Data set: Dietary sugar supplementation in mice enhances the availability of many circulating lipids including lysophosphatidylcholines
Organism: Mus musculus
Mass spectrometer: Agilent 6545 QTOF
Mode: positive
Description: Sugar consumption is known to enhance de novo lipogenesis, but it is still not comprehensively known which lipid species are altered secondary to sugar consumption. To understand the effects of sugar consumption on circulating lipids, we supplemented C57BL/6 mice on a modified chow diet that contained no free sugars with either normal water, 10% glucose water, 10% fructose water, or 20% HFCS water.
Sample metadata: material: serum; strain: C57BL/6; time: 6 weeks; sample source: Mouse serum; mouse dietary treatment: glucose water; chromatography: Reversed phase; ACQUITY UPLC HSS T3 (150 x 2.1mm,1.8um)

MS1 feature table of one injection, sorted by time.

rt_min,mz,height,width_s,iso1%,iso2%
16.36,978.5,1.0e3,14,-,-
16.36,682.6,9.8e2,6,63,-
16.36,1588.1,7.9e2,7,93,-
16.36,1197.3,3.2e2,5,-,-
16.36,1248.3,2.9e2,4,-,-
16.37,1149.3,4.9e2,5,-,-
16.37,724.6,4.7e2,7,-,-
16.37,520.5,4.6e2,4,-,-
16.37,1551.1,3.2e2,2,-,-
16.37,1189.3,3.1e2,4,-,-
16.37,1563.6,5.8e2,5,-,-
16.37,1202.3,5.7e2,7,-,-
16.37,1258.8,5.1e2,6,-,-
16.37,1520.1,4.2e2,3,-,-
16.37,1269.8,3.5e2,5,-,-
16.37,1227.8,2.6e2,3,-,-
16.37,1183.8,2.6e2,4,-,-
16.38,184.1,1.3e3,8,-,-
16.38,777.5,3.8e2,4,-,-
16.38,1510.1,3.3e2,2,-,-
16.38,1606.1,2.8e2,4,-,-
16.38,672.4,2.4e2,3,-,-
16.39,1538.6,1.1e3,5,54,-
16.39,1193.8,5.6e2,6,-,-
16.39,1193.3,4.4e2,6,-,-
16.39,1258.3,3.9e2,3,-,-
16.39,660.5,3.4e2,17,-,-
16.40,1519.1,1.3e3,6,-,-
16.40,1148.8,6.0e2,5,-,-
16.40,1247.8,3.9e2,5,-,-
16.40,1188.8,3.3e2,3,88,-
16.41,1161.3,6.6e2,6,-,-
16.41,1202.8,3.5e2,7,-,-
16.42,979.5,6.3e2,11,-,-
16.42,1194.3,3.8e2,6,-,-
16.42,484.4,3.1e2,5,-,-
16.42,838.5,9.9e2,14,-,-
16.42,798.5,7.4e2,12,48,-
16.42,879.5,4.9e2,8,-,-
16.43,880.0,3.9e2,4,-,-
16.44,1428.9,6.4e2,6,72,-
16.45,1450.8,5.8e2,7,83,-
16.46,821.6,6.7e2,4,-,-
16.46,1172.3,5.3e2,11,-,-
16.47,839.5,5.5e2,15,-,-
16.47,1000.5,3.5e2,16,87,-
16.47,891.0,3.3e2,7,-,-
16.47,916.5,6.0e2,19,-,-
16.49,795.1,3.1e2,3,-,-
16.52,332.3,6.2e2,7,-,-
16.52,807.1,3.8e2,4,-,-
16.53,843.6,4.2e2,4,-,-
16.54,1542.1,7.2e2,6,94,-
16.54,764.6,4.4e2,7,57,-
16.54,1568.2,3.7e2,4,100,-
16.54,1005.5,3.6e2,4,-,-
16.55,1026.5,3.7e2,5,-,-
16.55,783.1,3.2e2,3,-,-
16.55,942.5,2.9e2,5,-,-
16.55,1590.1,2.8e2,3,94,-
16.55,908.6,2.3e2,3,-,-
16.56,1185.3,5.6e2,4,-,-
16.56,828.6,5.1e2,8,-,-
16.56,983.5,4.9e2,4,-,-
16.56,1172.8,4.8e2,17,-,-
16.56,1172.3,4.5e2,2,-,-
16.56,256.3,1.2e3,13,-,-
16.56,802.6,9.7e2,5,52,-
16.56,1186.4,7.0e2,3,-,-
16.56,812.6,6.1e2,6,72,-
16.56,1185.9,5.9e2,5,67,-
16.56,1173.3,5.5e2,14,-,-
16.56,1198.4,3.9e2,3,-,-
16.56,700.6,3.1e2,3,-,-
16.57,794.1,1.4e3,10,-,-
16.57,724.5,8.4e2,5,49,-
16.57,867.5,3.8e2,11,-,-
16.57,1198.9,3.7e2,2,-,-
16.57,1197.3,2.8e2,2,-,-
16.58,833.6,1.6e3,11,-,-
16.58,502.4,1.3e3,5,35,-
16.58,854.6,6.4e2,9,-,-
16.58,795.6,6.0e2,9,-,-
16.58,386.4,5.1e2,7,-,-
16.58,720.6,4.9e2,6,-,-
16.58,731.6,3.7e2,4,-,-
16.58,722.6,3.3e2,4,-,-
16.59,177.0,1.7e3,9,-,-
16.59,726.6,1.6e3,6,59,16
16.59,842.6,1.0e3,8,51,-
16.59,846.6,8.9e2,7,-,-
16.59,732.6,7.7e2,8,44,-
16.59,704.5,5.2e2,14,-,-
16.59,716.4,4.3e2,64,-,-
16.59,806.1,4.1e2,6,-,-
16.60,338.3,1.2e3,11,-,-
16.60,159.0,1.1e3,8,-,-
16.60,199.0,1.0e3,6,-,-
16.60,641.5,7.4e2,5,52,-
16.60,625.5,7.2e2,6,50,-
